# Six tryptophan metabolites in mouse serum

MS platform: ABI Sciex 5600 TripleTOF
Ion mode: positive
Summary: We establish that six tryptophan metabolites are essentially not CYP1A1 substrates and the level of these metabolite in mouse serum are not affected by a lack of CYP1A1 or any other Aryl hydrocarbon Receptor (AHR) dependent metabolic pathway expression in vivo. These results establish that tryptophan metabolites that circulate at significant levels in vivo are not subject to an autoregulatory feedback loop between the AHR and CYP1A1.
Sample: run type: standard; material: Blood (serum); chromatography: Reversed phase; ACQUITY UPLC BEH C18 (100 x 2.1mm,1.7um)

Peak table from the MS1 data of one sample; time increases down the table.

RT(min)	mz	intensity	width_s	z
10.79	207.136	1.1e2	21	-
10.79	414.271	1.0e2	52	-
10.79	125.093	1.0e2	36	-
10.79	191.103	1.0e2	28	-
10.79	253.142	9.4e1	60	-
10.79	395.204	8.4e1	34	-
10.79	212.881	6.8e1	39	-
10.79	97.954	6.7e1	47	-
10.79	87.924	6.4e1	44	-
10.79	121.064	6.1e1	47	-
10.79	59.049	5.9e1	41	-
10.79	56.050	4.4e1	21	-
10.79	219.173	4.0e1	26	-
10.84	331.883	8.7e1	26	-
10.84	536.166	7.1e1	28	-
10.84	314.148	5.4e1	34	-
10.88	179.105	1.4e2	21	-
10.88	313.160	1.2e2	16	-
10.88	425.170	1.2e2	26	-
10.88	271.153	1.1e2	18	-
10.88	69.044	4.8e1	80	-
10.88	87.936	4.5e1	13	-
10.88	77.998	3.1e1	18	-
10.92	138.978	8.4e1	101	-
10.92	69.013	5.2e1	28	-
10.97	233.151	2.7e2	10	-
10.97	193.158	2.2e2	13	-
10.97	215.124	9.5e1	18	-
10.97	281.136	4.8e1	26	-
11.01	373.221	3.4e2	16	-
11.01	275.890	1.6e2	78	-
11.01	481.264	1.2e2	26	-
11.01	110.960	1.1e2	140	-
11.01	276.119	1.0e2	60	-
11.01	209.946	9.4e1	47	-
11.01	217.860	7.5e1	16	-
11.01	197.079	6.3e1	47	-
11.01	213.088	5.4e1	28	-
11.01	167.106	4.7e1	26	-
11.05	279.156	1.1e2	26	-
11.05	277.141	9.8e1	62	-
11.05	239.125	7.4e1	18	-
11.05	772.587	7.3e1	16	-
11.05	237.147	7.1e1	26	-
11.05	293.173	6.9e1	26	-
11.05	341.158	5.8e1	39	-
11.05	478.292	5.3e1	16	-
11.10	245.078	2.3e2	13	-
11.10	500.276	1.4e2	26	-
11.10	299.146	1.3e2	18	-
11.10	251.126	1.2e2	21	-
11.10	261.132	1.2e2	44	-
11.10	209.115	1.2e2	67	-
11.10	223.094	1.1e2	16	-
11.10	365.137	1.1e2	10	-
11.10	353.157	1.0e2	23	-
11.10	363.077	9.9e1	60	-
11.10	197.115	8.9e1	21	-
11.10	125.963	8.0e1	26	-
11.10	310.208	7.9e1	39	-
11.10	439.249	7.7e1	28	-
11.10	252.158	7.3e1	16	-
11.10	116.105	5.2e1	23	-
11.10	88.075	3.8e1	18	-
11.14	447.292	1.9e2	13	-
11.14	249.110	8.6e1	23	-
11.18	271.094	4.7e2	13	-
11.18	294.170	1.9e2	10	-
11.18	251.164	7.7e1	31	-
11.18	203.107	6.7e1	21	-
11.18	225.148	4.3e1	23	-
11.22	327.076	1.2e2	10	-
11.22	566.319	1.0e2	23	-
11.22	503.297	8.8e1	18	-
11.22	356.276	8.3e1	36	-
11.22	135.081	8.2e1	31	-
11.22	192.138	8.0e1	16	-
11.22	255.158	7.7e1	34	-
11.22	325.199	7.0e1	23	-
11.22	262.861	6.3e1	13	-
11.22	325.166	3.7e1	18	-
11.27	370.833	6.9e1	23	-
11.27	309.168	6.1e1	28	-
11.31	241.885	9.1e1	23	-
11.31	245.881	6.0e1	31	-
11.31	235.094	3.8e1	21	-
11.35	112.955	1.1e3	557	-
11.35	285.131	1.2e2	67	-
11.35	140.993	9.3e1	57	-
11.35	291.157	9.2e1	36	-
11.35	350.066	9.0e1	21	-
11.35	177.090	8.8e1	73	-
11.35	240.196	8.3e1	28	-
11.35	195.138	7.2e1	16	-
11.35	758.565	7.2e1	23	-
11.35	169.085	5.3e1	67	-
11.35	80.049	4.8e1	26	-
11.40	265.141	3.2e2	18	-
11.40	156.966	2.2e2	104	-
11.40	114.091	2.0e2	13	-
